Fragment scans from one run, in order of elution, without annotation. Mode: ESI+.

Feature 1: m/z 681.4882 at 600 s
M/Z | relative abundance
:--- | :---
87.049 | 24
89.065 | 25
99.085 | 36
115.080 | 42
117.095 | 100
133.090 | 43
157.126 | 48
175.137 | 69
233.178 | 41
389.253 | 53
405.247 | 27
419.264 | 25
433.281 | 28
435.258 | 26
447.293 | 63
461.293 | 27
477.304 | 29
491.322 | 30
505.335 | 67
519.335 | 24
563.380 | 51
607.403 | 27
609.383 | 28
621.419 | 57
651.431 | 29
665.446 | 26
667.424 | 26
678.118 | 39
678.455 | 63
678.789 | 28
678.940 | 27
679.195 | 30
679.456 | 81

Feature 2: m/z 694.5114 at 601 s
M/Z | relative abundance
:--- | :---
99.085 | 24
115.080 | 18
117.095 | 62
133.090 | 21
157.126 | 22
175.137 | 50
186.128 | 17
233.179 | 28
305.161 | 16
313.202 | 23
331.211 | 17
363.203 | 20
380.249 | 18
389.253 | 40
396.244 | 17
409.271 | 21
421.243 | 22
425.263 | 23
438.289 | 18
447.296 | 55
454.288 | 26
479.284 | 18
483.307 | 22
491.321 | 17
505.336 | 44
512.327 | 18
537.324 | 19
541.347 | 21
563.376 | 44
595.366 | 23
621.421 | 36
653.410 | 24
679.461 | 42
692.124 | 93
692.460 | 100
692.794 | 81

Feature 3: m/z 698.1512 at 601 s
M/Z | relative abundance
:--- | :---
99.085 | 48
115.079 | 32
117.095 | 93
133.089 | 42
157.126 | 39
173.102 | 29
175.137 | 72
186.129 | 37
233.179 | 42
313.203 | 42
331.212 | 29
363.200 | 36
367.223 | 30
380.249 | 42
389.252 | 86
396.243 | 35
409.270 | 42
421.243 | 35
425.266 | 57
433.279 | 32
438.290 | 40
447.297 | 100
454.285 | 66
454.789 | 32
483.304 | 48
505.336 | 87
512.328 | 59
541.348 | 32
563.378 | 82
564.383 | 31
595.367 | 30
599.390 | 30
621.419 | 84
653.410 | 41
679.462 | 77
696.469 | 31

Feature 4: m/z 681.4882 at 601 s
M/Z | relative abundance
:--- | :---
87.049 | 23
89.065 | 31
99.085 | 40
115.079 | 36
117.096 | 100
133.090 | 40
151.090 | 27
157.127 | 35
175.137 | 65
177.117 | 25
233.178 | 37
319.177 | 22
374.229 | 21
375.237 | 25
377.216 | 25
380.251 | 24
389.253 | 54
432.274 | 36
433.279 | 30
435.258 | 31
438.289 | 24
447.295 | 81
461.295 | 27
490.314 | 22
505.336 | 63
519.334 | 22
551.341 | 27
563.378 | 63
607.407 | 24
609.384 | 29
621.421 | 55
665.448 | 28
667.429 | 40
678.120 | 48
678.456 | 39
679.458 | 66

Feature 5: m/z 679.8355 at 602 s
M/Z | relative abundance
:--- | :---
87.049 | 26
89.066 | 25
99.086 | 41
115.080 | 36
117.096 | 90
133.091 | 38
157.127 | 41
175.137 | 67
233.179 | 45
313.203 | 28
371.243 | 25
377.216 | 25
380.250 | 24
389.253 | 58
403.253 | 41
409.271 | 30
432.275 | 32
433.282 | 25
435.257 | 29
438.289 | 34
447.296 | 83
461.295 | 36
467.315 | 24
490.315 | 36
493.300 | 24
496.332 | 24
505.335 | 58
519.334 | 27
548.355 | 26
563.378 | 62
609.384 | 32
621.422 | 49
667.430 | 46
677.447 | 90
677.786 | 100
678.119 | 68

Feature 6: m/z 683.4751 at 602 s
M/Z | relative abundance
:--- | :---
99.085 | 37
117.095 | 75
133.091 | 37
175.137 | 54
233.179 | 31
313.201 | 30
331.213 | 29
345.210 | 28
374.231 | 35
377.218 | 35
380.249 | 37
389.253 | 72
403.251 | 38
409.271 | 36
432.272 | 53
433.278 | 32
435.260 | 28
438.291 | 32
447.296 | 100
461.293 | 52
467.312 | 31
490.315 | 44
490.816 | 29
493.304 | 29
505.337 | 68
519.338 | 33
548.358 | 38
563.378 | 64
577.378 | 28
609.386 | 33
621.421 | 63
667.426 | 43
679.463 | 63
680.465 | 38

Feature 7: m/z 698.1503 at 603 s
M/Z | relative abundance
:--- | :---
99.085 | 33
115.081 | 31
117.095 | 80
133.090 | 42
157.126 | 36
175.137 | 63
186.128 | 32
233.178 | 40
313.202 | 41
363.201 | 37
367.223 | 35
371.244 | 33
380.250 | 39
389.254 | 75
396.243 | 44
409.268 | 47
421.243 | 32
425.264 | 50
438.292 | 30
447.295 | 100
454.286 | 51
454.789 | 28
467.311 | 39
483.308 | 39
483.812 | 32
505.337 | 84
512.328 | 47
541.350 | 31
563.380 | 76
564.385 | 30
595.369 | 39
621.421 | 83
622.424 | 32
653.411 | 41
679.463 | 74
680.468 | 32

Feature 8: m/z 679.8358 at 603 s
M/Z | relative abundance
:--- | :---
99.085 | 17
115.080 | 16
117.096 | 52
133.091 | 18
151.090 | 14
157.108 | 14
157.125 | 15
175.137 | 39
186.128 | 15
233.177 | 19
313.202 | 21
319.176 | 16
331.212 | 14
371.241 | 14
377.218 | 22
380.248 | 15
389.253 | 38
403.254 | 20
409.270 | 18
432.273 | 24
435.260 | 22
438.292 | 19
447.296 | 46
461.293 | 19
490.315 | 22
493.301 | 18
505.337 | 36
519.335 | 18
551.338 | 14
563.378 | 43
609.384 | 20
621.421 | 39
667.424 | 26
677.448 | 92
677.784 | 100
678.120 | 69

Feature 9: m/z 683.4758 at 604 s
M/Z | relative abundance
:--- | :---
99.085 | 35
117.096 | 71
133.090 | 33
151.089 | 37
157.107 | 34
157.126 | 33
175.136 | 64
233.179 | 32
313.200 | 34
374.229 | 32
377.214 | 37
380.248 | 44
389.253 | 84
403.252 | 47
409.271 | 48
432.272 | 52
435.259 | 36
438.288 | 46
447.295 | 100
461.295 | 51
490.316 | 68
491.321 | 31
493.300 | 35
505.336 | 96
506.339 | 32
519.337 | 48
548.357 | 41
551.342 | 32
563.377 | 81
609.383 | 40
621.420 | 67
622.426 | 31
667.427 | 55
679.462 | 75
680.467 | 36

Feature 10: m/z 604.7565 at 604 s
M/Z | relative abundance
:--- | :---
117.095 | 77
175.137 | 53
233.176 | 30
313.201 | 52
331.212 | 40
371.243 | 36
373.242 | 47
375.238 | 51
380.247 | 35
389.252 | 100
402.265 | 48
409.267 | 37
431.282 | 60
433.279 | 60
438.292 | 35
447.296 | 96
448.298 | 29
460.305 | 45
467.313 | 35
489.324 | 47
491.321 | 95
505.335 | 87
506.341 | 36
518.350 | 29
549.361 | 49
563.378 | 78
564.382 | 30

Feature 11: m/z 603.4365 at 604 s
M/Z | relative abundance
:--- | :---
117.096 | 43
175.136 | 37
233.178 | 20
313.201 | 30
331.213 | 26
351.230 | 24
373.240 | 29
375.239 | 50
389.253 | 56
390.256 | 20
402.261 | 26
409.268 | 25
429.287 | 22
431.284 | 39
433.280 | 58
438.291 | 21
447.294 | 100
448.297 | 20
460.302 | 34
460.806 | 21
467.310 | 23
489.322 | 34
491.319 | 39
505.336 | 66
518.349 | 26
547.362 | 21
549.362 | 35
563.378 | 59

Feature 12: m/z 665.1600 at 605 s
M/Z | relative abundance
:--- | :---
87.049 | 21
99.085 | 32
115.079 | 30
117.096 | 69
133.090 | 22
157.126 | 36
175.136 | 50
233.178 | 33
313.202 | 28
381.238 | 23
389.252 | 68
391.232 | 31
409.270 | 27
410.258 | 32
438.288 | 30
439.280 | 39
447.293 | 78
449.275 | 35
467.310 | 20
468.301 | 37
497.323 | 29
505.336 | 62
507.313 | 31
526.342 | 23
555.362 | 20
563.377 | 65
565.358 | 28
621.419 | 55
623.399 | 34
662.773 | 66
662.947 | 37
663.109 | 82
663.198 | 57
663.443 | 100

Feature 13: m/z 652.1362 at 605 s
M/Z | relative abundance
:--- | :---
87.049 | 29
115.080 | 42
117.095 | 100
133.089 | 33
157.126 | 53
175.136 | 68
233.177 | 43
388.244 | 29
389.252 | 66
405.247 | 41
417.266 | 29
419.264 | 33
433.280 | 33
446.288 | 36
447.293 | 93
463.288 | 41
475.308 | 42
491.317 | 27
504.328 | 29
505.336 | 83
521.331 | 38
563.378 | 61
579.372 | 44
593.389 | 29
607.406 | 31
621.420 | 64
637.415 | 46
648.769 | 41
649.105 | 52
649.437 | 44

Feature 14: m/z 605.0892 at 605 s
M/Z | relative abundance
:--- | :---
99.086 | 28
117.095 | 72
175.137 | 41
233.178 | 29
313.200 | 43
331.210 | 33
371.241 | 27
373.242 | 31
375.237 | 48
380.245 | 29
389.254 | 83
402.261 | 47
409.271 | 39
431.281 | 34
431.782 | 28
433.282 | 74
438.290 | 33
447.293 | 100
448.296 | 28
460.302 | 44
460.809 | 30
489.320 | 32
491.321 | 61
505.334 | 86
518.349 | 34
549.360 | 50
563.375 | 82
603.409 | 43

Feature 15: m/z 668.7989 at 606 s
M/Z | relative abundance
:--- | :---
99.085 | 33
117.095 | 71
133.090 | 26
157.126 | 35
175.137 | 61
186.128 | 32
233.178 | 34
313.201 | 38
333.190 | 29
371.243 | 29
380.248 | 36
381.241 | 34
389.253 | 73
391.234 | 46
409.270 | 53
410.260 | 53
438.290 | 41
439.280 | 56
439.785 | 26
447.295 | 100
449.275 | 41
467.309 | 35
468.301 | 49
496.329 | 32
497.322 | 49
505.335 | 86
506.339 | 28
507.312 | 30
526.344 | 38
555.364 | 30
563.377 | 73
565.357 | 35
621.420 | 74
622.422 | 31
623.396 | 46

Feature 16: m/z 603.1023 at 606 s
M/Z | relative abundance
:--- | :---
115.080 | 25
117.095 | 65
175.136 | 49
186.128 | 33
313.200 | 45
331.206 | 34
371.243 | 30
373.240 | 43
375.235 | 36
380.248 | 38
389.253 | 100
402.262 | 46
431.281 | 69
431.785 | 32
433.278 | 64
447.293 | 97
448.296 | 30
460.302 | 48
467.309 | 25
489.316 | 38
491.320 | 70
496.337 | 32
505.339 | 94
518.348 | 32
549.362 | 59
563.378 | 58
564.382 | 31

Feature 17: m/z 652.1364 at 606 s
M/Z | relative abundance
:--- | :---
99.085 | 27
115.080 | 32
117.096 | 78
133.090 | 27
157.126 | 36
175.136 | 57
233.178 | 32
313.202 | 29
347.207 | 28
380.248 | 23
388.245 | 34
389.253 | 72
405.248 | 45
409.269 | 24
417.268 | 37
419.266 | 25
433.279 | 30
438.290 | 23
446.287 | 38
447.294 | 100
463.290 | 38
475.309 | 33
504.329 | 31
505.337 | 76
521.332 | 43
562.371 | 24
563.378 | 64
579.373 | 32
621.419 | 60
637.416 | 52
649.105 | 26

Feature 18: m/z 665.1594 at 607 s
M/Z | relative abundance
:--- | :---
99.085 | 17
115.080 | 17
117.096 | 38
157.125 | 16
175.137 | 42
233.179 | 21
331.211 | 18
333.191 | 16
351.228 | 15
371.243 | 14
380.250 | 16
381.238 | 21
389.254 | 44
391.232 | 21
409.270 | 21
410.260 | 23
438.291 | 18
439.280 | 24
447.296 | 48
449.274 | 24
467.310 | 15
468.300 | 27
497.323 | 23
505.336 | 43
507.317 | 20
526.342 | 18
555.367 | 15
563.379 | 35
565.358 | 20
621.421 | 37
623.401 | 23
662.776 | 84
662.948 | 31
663.107 | 100
663.201 | 46
663.446 | 92

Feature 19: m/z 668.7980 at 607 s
M/Z | relative abundance
:--- | :---
117.095 | 71
157.126 | 27
175.137 | 50
186.128 | 28
233.180 | 33
313.201 | 32
331.210 | 30
333.191 | 28
371.244 | 27
380.247 | 48
381.239 | 45
389.254 | 78
391.232 | 46
409.268 | 45
410.261 | 53
438.289 | 47
439.281 | 55
439.781 | 31
447.296 | 100
449.274 | 36
467.304 | 28
468.303 | 49
468.803 | 33
496.331 | 31
497.323 | 47
505.335 | 80
507.312 | 33
526.345 | 41
555.366 | 29
563.379 | 72
565.359 | 32
621.421 | 73
623.401 | 42

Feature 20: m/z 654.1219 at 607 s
M/Z | relative abundance
:--- | :---
99.085 | 32
117.095 | 83
133.091 | 37
157.127 | 33
175.137 | 51
186.128 | 39
233.177 | 30
313.201 | 46
331.211 | 31
347.206 | 32
359.224 | 35
371.243 | 33
380.249 | 45
388.247 | 47
389.252 | 80
405.247 | 45
409.270 | 40
417.266 | 49
438.292 | 40
446.287 | 56
446.789 | 28
447.295 | 100
448.300 | 29
463.290 | 46
467.311 | 40
475.307 | 54
504.330 | 46
505.336 | 91
521.334 | 42
533.350 | 36
563.379 | 75
579.373 | 42
621.419 | 64
637.415 | 54
652.191 | 38
652.441 | 43

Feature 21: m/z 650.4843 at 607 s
M/Z | relative abundance
:--- | :---
99.085 | 27
117.096 | 81
133.090 | 26
157.126 | 27
175.135 | 57
233.179 | 38
313.202 | 32
331.212 | 24
347.207 | 34
371.244 | 23
380.248 | 42
388.247 | 34
389.253 | 69
405.248 | 53
409.269 | 35
417.268 | 43
438.291 | 26
446.289 | 44
447.294 | 100
463.290 | 42
475.310 | 35
504.330 | 44
505.336 | 82
521.329 | 39
533.351 | 29
563.380 | 69
579.370 | 35
621.419 | 63
637.414 | 53
648.436 | 27
648.772 | 26

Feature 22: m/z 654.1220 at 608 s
M/Z | relative abundance
:--- | :---
99.085 | 28
117.095 | 61
175.137 | 37
233.178 | 26
313.202 | 27
331.211 | 30
347.207 | 30
359.225 | 26
371.243 | 25
380.249 | 34
388.246 | 43
389.253 | 73
405.248 | 38
409.269 | 42
417.267 | 44
417.768 | 25
438.290 | 38
446.286 | 53
447.294 | 100
448.299 | 24
463.289 | 42
467.312 | 29
475.310 | 52
475.811 | 26
504.330 | 39
505.336 | 81
521.333 | 30
533.349 | 31
563.380 | 65
579.371 | 31
621.421 | 64
637.414 | 47
651.942 | 26
652.194 | 33
652.442 | 30

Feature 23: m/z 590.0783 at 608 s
M/Z | relative abundance
:--- | :---
99.085 | 13
117.096 | 43
175.137 | 27
186.128 | 14
233.178 | 13
313.202 | 19
331.214 | 21
342.223 | 11
351.227 | 20
371.243 | 24
380.250 | 27
387.237 | 11
389.254 | 69
390.259 | 15
409.269 | 34
409.771 | 18
438.292 | 35
438.790 | 19
447.295 | 100
448.294 | 16
467.313 | 26
467.815 | 15
496.331 | 18
496.841 | 15
503.321 | 12
505.337 | 73
506.339 | 19
525.351 | 15
563.380 | 56
564.380 | 19
587.550 | 52
588.556 | 27

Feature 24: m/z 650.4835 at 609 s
M/Z | relative abundance
:--- | :---
99.085 | 25
115.080 | 27
117.095 | 76
133.089 | 25
157.126 | 32
175.137 | 63
233.179 | 33
313.203 | 27
331.211 | 25
347.206 | 40
359.223 | 26
371.242 | 25
380.248 | 33
388.245 | 30
389.252 | 71
405.248 | 53
409.271 | 32
417.268 | 40
438.292 | 31
446.289 | 52
447.294 | 100
448.298 | 24
463.291 | 51
467.310 | 29
475.307 | 40
504.330 | 40
505.335 | 81
521.331 | 40
533.348 | 24
563.377 | 76
579.371 | 40
621.419 | 71
637.414 | 51
648.097 | 25
648.430 | 44
648.768 | 35

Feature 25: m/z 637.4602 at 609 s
M/Z | relative abundance
:--- | :---
99.085 | 23
115.080 | 28
117.095 | 72
157.126 | 44
175.137 | 53
186.128 | 25
233.178 | 34
313.199 | 23
331.213 | 25
361.222 | 41
380.249 | 29
389.255 | 57
395.254 | 33
409.270 | 35
419.264 | 60
424.275 | 31
447.295 | 100
448.300 | 21
453.297 | 37
477.307 | 48
482.315 | 28
505.335 | 69
511.339 | 24
535.347 | 32
563.378 | 56
593.388 | 46
621.420 | 53
634.090 | 21
634.432 | 26
634.917 | 42
635.169 | 56
635.419 | 43

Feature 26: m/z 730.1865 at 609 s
M/Z | relative abundance
:--- | :---
99.085 | 47
115.080 | 35
117.095 | 100
133.090 | 35
157.126 | 51
175.137 | 76
177.116 | 25
186.129 | 22
233.178 | 37
313.200 | 20
331.208 | 22
349.185 | 29
389.251 | 48
407.227 | 20
409.268 | 19
418.257 | 19
433.279 | 22
447.292 | 50
476.301 | 32
491.321 | 21
505.333 | 66
506.338 | 20
534.340 | 22
549.364 | 20
563.374 | 60
581.352 | 22
621.413 | 43
622.422 | 20
639.394 | 29
679.461 | 50
697.439 | 29
723.490 | 22
726.481 | 62
726.817 | 66
727.155 | 51
727.482 | 42

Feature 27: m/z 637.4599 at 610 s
M/Z | relative abundance
:--- | :---
115.079 | 26
117.095 | 64
157.126 | 32
175.137 | 46
233.177 | 25
313.202 | 34
331.211 | 27
361.223 | 36
371.242 | 23
380.249 | 24
389.253 | 70
395.253 | 32
409.269 | 27
419.264 | 55
424.275 | 43
438.291 | 34
447.296 | 100
448.298 | 23
453.295 | 42
477.305 | 47
482.314 | 31
505.335 | 74
506.339 | 24
511.338 | 30
535.346 | 55
540.361 | 22
563.378 | 74
593.390 | 45
621.418 | 60
634.916 | 28
635.166 | 37
635.418 | 29

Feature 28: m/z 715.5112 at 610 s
M/Z | relative abundance
:--- | :---
87.049 | 32
89.065 | 21
99.086 | 37
115.079 | 42
117.095 | 100
133.090 | 40
157.126 | 49
175.137 | 89
177.116 | 24
233.178 | 44
363.202 | 22
389.252 | 38
409.271 | 23
419.262 | 25
425.267 | 24
433.280 | 22
447.295 | 42
454.283 | 21
491.320 | 20
505.336 | 45
549.362 | 26
563.375 | 35
593.386 | 22
595.364 | 20
621.418 | 30
653.408 | 26
665.443 | 24
667.425 | 20
679.461 | 39
681.445 | 20
709.473 | 22
711.454 | 35
711.807 | 41
712.141 | 80
712.474 | 74
712.811 | 34

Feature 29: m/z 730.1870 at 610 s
M/Z | relative abundance
:--- | :---
87.049 | 29
99.086 | 48
115.080 | 33
117.095 | 100
133.090 | 46
157.126 | 50
175.136 | 85
177.117 | 26
186.128 | 30
233.177 | 39
331.209 | 23
349.185 | 43
371.244 | 24
380.247 | 27
389.250 | 61
407.227 | 32
418.258 | 30
438.286 | 22
447.291 | 83
465.271 | 27
476.298 | 34
491.321 | 22
505.333 | 77
523.311 | 29
534.339 | 23
563.374 | 75
581.355 | 26
592.380 | 23
621.414 | 59
639.393 | 36
679.458 | 69
697.437 | 38
726.481 | 65
726.815 | 81
727.151 | 49
727.487 | 33

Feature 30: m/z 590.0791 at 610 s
M/Z | relative abundance
:--- | :---
117.095 | 37
157.108 | 13
157.125 | 19
175.138 | 31
233.178 | 18
313.202 | 35
331.210 | 28
351.226 | 13
371.245 | 32
380.247 | 32
380.747 | 15
389.253 | 85
390.259 | 14
409.269 | 40
409.771 | 17
438.289 | 41
438.795 | 23
447.296 | 100
448.299 | 21
467.313 | 39
467.811 | 16
496.332 | 21
505.338 | 72
506.341 | 18
525.352 | 20
545.364 | 14
563.378 | 68
564.382 | 26
587.548 | 47
588.552 | 27

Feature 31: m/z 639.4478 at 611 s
M/Z | relative abundance
:--- | :---
115.080 | 25
117.095 | 55
157.107 | 26
175.137 | 37
186.128 | 26
233.179 | 26
313.203 | 36
331.211 | 30
351.228 | 28
361.223 | 37
366.233 | 31
371.242 | 32
380.249 | 42
389.253 | 88
395.253 | 53
409.271 | 42
419.264 | 62
424.275 | 56
438.291 | 39
447.295 | 100
448.297 | 27
453.296 | 56
477.305 | 56
482.317 | 45
482.819 | 28
505.336 | 67
511.337 | 31
535.346 | 45
540.358 | 28
563.376 | 63
593.389 | 45
621.418 | 70

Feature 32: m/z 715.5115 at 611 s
M/Z | relative abundance
:--- | :---
87.049 | 30
89.065 | 30
99.085 | 39
115.080 | 36
117.095 | 100
133.090 | 44
157.126 | 42
175.137 | 85
177.118 | 27
186.127 | 26
233.178 | 38
313.200 | 25
363.201 | 25
380.249 | 23
389.251 | 48
409.269 | 23
421.241 | 23
425.267 | 24
433.279 | 22
438.290 | 27
447.295 | 67
454.287 | 26
483.305 | 28
505.333 | 55
512.325 | 27
537.327 | 22
541.348 | 22
563.377 | 46
595.370 | 30
621.419 | 45
653.407 | 29
679.458 | 45
711.455 | 41
711.806 | 47
712.142 | 54
712.470 | 48

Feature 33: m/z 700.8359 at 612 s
M/Z | relative abundance
:--- | :---
87.049 | 37
99.085 | 48
115.080 | 37
117.095 | 95
133.090 | 41
151.089 | 31
157.126 | 58
175.137 | 100
233.178 | 55
377.216 | 30
389.252 | 51
403.250 | 28
405.249 | 32
419.263 | 29
424.276 | 31
432.272 | 31
433.278 | 35
435.258 | 30
447.293 | 66
461.296 | 31
477.303 | 29
491.319 | 33
505.337 | 50
548.353 | 28
549.363 | 36
551.341 | 31
563.376 | 50
621.418 | 44
651.429 | 29
667.424 | 29
679.458 | 40
695.459 | 31
697.467 | 62
697.805 | 69
698.135 | 38
698.468 | 30

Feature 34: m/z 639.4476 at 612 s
M/Z | relative abundance
:--- | :---
117.095 | 59
157.126 | 33
175.136 | 42
233.179 | 28
313.200 | 30
331.212 | 32
361.222 | 39
366.234 | 33
371.242 | 28
380.247 | 43
389.252 | 86
395.255 | 42
409.270 | 56
419.265 | 57
424.275 | 54
433.277 | 29
438.289 | 33
447.295 | 100
448.298 | 31
453.296 | 58
467.312 | 35
477.303 | 48
482.315 | 44
482.818 | 30
505.335 | 87
511.341 | 38
535.346 | 44
540.357 | 28
563.376 | 66
593.388 | 46
621.419 | 71

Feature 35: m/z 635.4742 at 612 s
M/Z | relative abundance
:--- | :---
117.096 | 79
157.127 | 32
175.137 | 60
233.178 | 33
313.201 | 37
361.221 | 43
371.242 | 37
380.250 | 40
389.253 | 94
395.255 | 45
409.269 | 42
419.262 | 71
424.274 | 63
424.777 | 30
438.292 | 45
447.294 | 100
453.296 | 59
453.799 | 33
467.308 | 31
477.305 | 58
482.317 | 38
482.820 | 26
491.319 | 31
505.337 | 92
506.340 | 28
511.337 | 28
535.347 | 53
563.377 | 84
593.385 | 65
621.418 | 79
622.426 | 29

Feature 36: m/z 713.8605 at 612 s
M/Z | relative abundance
:--- | :---
99.085 | 19
115.080 | 20
117.095 | 76
133.090 | 26
157.125 | 23
175.137 | 49
177.116 | 19
233.178 | 26
313.200 | 17
363.200 | 23
389.253 | 40
396.242 | 23
421.241 | 22
425.264 | 23
438.290 | 19
447.294 | 42
454.284 | 24
467.311 | 17
479.286 | 18
483.306 | 31
505.337 | 36
512.328 | 22
541.347 | 19
563.377 | 46
595.369 | 17
621.419 | 30
653.409 | 21
679.462 | 31
680.466 | 17
710.483 | 15
710.731 | 25
710.983 | 18
711.233 | 15
711.467 | 100
711.806 | 92
712.141 | 69

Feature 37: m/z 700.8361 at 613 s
M/Z | relative abundance
:--- | :---
87.049 | 34
99.085 | 52
115.079 | 43
117.095 | 100
133.090 | 50
151.089 | 30
157.126 | 53
175.137 | 84
186.128 | 28
233.178 | 42
319.175 | 27
377.215 | 33
389.253 | 59
403.253 | 34
409.269 | 30
432.272 | 31
433.279 | 35
435.257 | 34
447.294 | 74
461.291 | 41
490.314 | 36
491.317 | 31
493.301 | 31
505.335 | 59
519.334 | 28
549.362 | 32
551.340 | 27
563.376 | 60
609.383 | 37
621.419 | 60
665.446 | 26
667.425 | 44
679.460 | 56
697.130 | 43
697.463 | 65
697.801 | 46

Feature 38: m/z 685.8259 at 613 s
M/Z | relative abundance
:--- | :---
87.049 | 28
99.085 | 35
115.080 | 36
117.095 | 91
157.126 | 42
175.137 | 73
233.177 | 31
361.220 | 27
389.253 | 33
395.252 | 27
409.269 | 31
419.262 | 40
438.290 | 28
439.279 | 27
447.294 | 53
477.303 | 36
505.337 | 35
507.315 | 29
535.347 | 25
563.376 | 39
579.373 | 30
593.386 | 33
621.417 | 36
637.414 | 28
651.429 | 39
679.463 | 38
681.442 | 35
682.450 | 47
682.698 | 43
682.791 | 100
682.951 | 36
683.127 | 88
683.200 | 25
683.455 | 75
683.798 | 30

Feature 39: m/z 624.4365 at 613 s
M/Z | relative abundance
:--- | :---
115.080 | 28
117.095 | 73
175.136 | 44
313.200 | 38
331.210 | 36
371.244 | 30
373.242 | 39
375.234 | 47
380.246 | 40
389.253 | 79
402.262 | 52
409.267 | 42
409.772 | 31
431.282 | 58
433.279 | 74
438.291 | 43
447.294 | 100
460.302 | 57
460.806 | 30
467.312 | 33
489.323 | 43
491.320 | 51
505.334 | 73
518.343 | 30
547.362 | 33
549.363 | 47
563.377 | 77
607.401 | 61
621.419 | 85
622.030 | 32

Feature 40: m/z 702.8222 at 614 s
M/Z | relative abundance
:--- | :---
99.085 | 47
115.079 | 37
117.095 | 93
133.090 | 45
151.090 | 45
157.125 | 41
175.136 | 69
186.128 | 37
233.177 | 38
313.201 | 40
374.230 | 48
377.215 | 47
380.248 | 45
389.252 | 88
403.252 | 63
409.268 | 46
431.280 | 35
432.274 | 72
432.773 | 37
433.276 | 44
438.288 | 50
447.293 | 100
461.293 | 65
467.310 | 39
490.316 | 54
491.318 | 39
505.334 | 86
519.334 | 62
519.837 | 39
548.353 | 48
563.377 | 83
577.376 | 37
621.418 | 73
667.424 | 47
679.458 | 77
699.973 | 35

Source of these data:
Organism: Mus musculus
Instrument: impact
Infection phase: post
Extract: 50% methanol
Time: day 3 post-infection
Material: feces
Health: Chagas disease (infected)
Method: LC-MS C18 positive ESI, maXis Impact
Latitude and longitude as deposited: 32.84 N, 117.26 W
Treatment: Trypanosoma cruzi infection (CL+Luc)
Tags: Chagas, fecal, Trypanosoma cruzi
MassIVE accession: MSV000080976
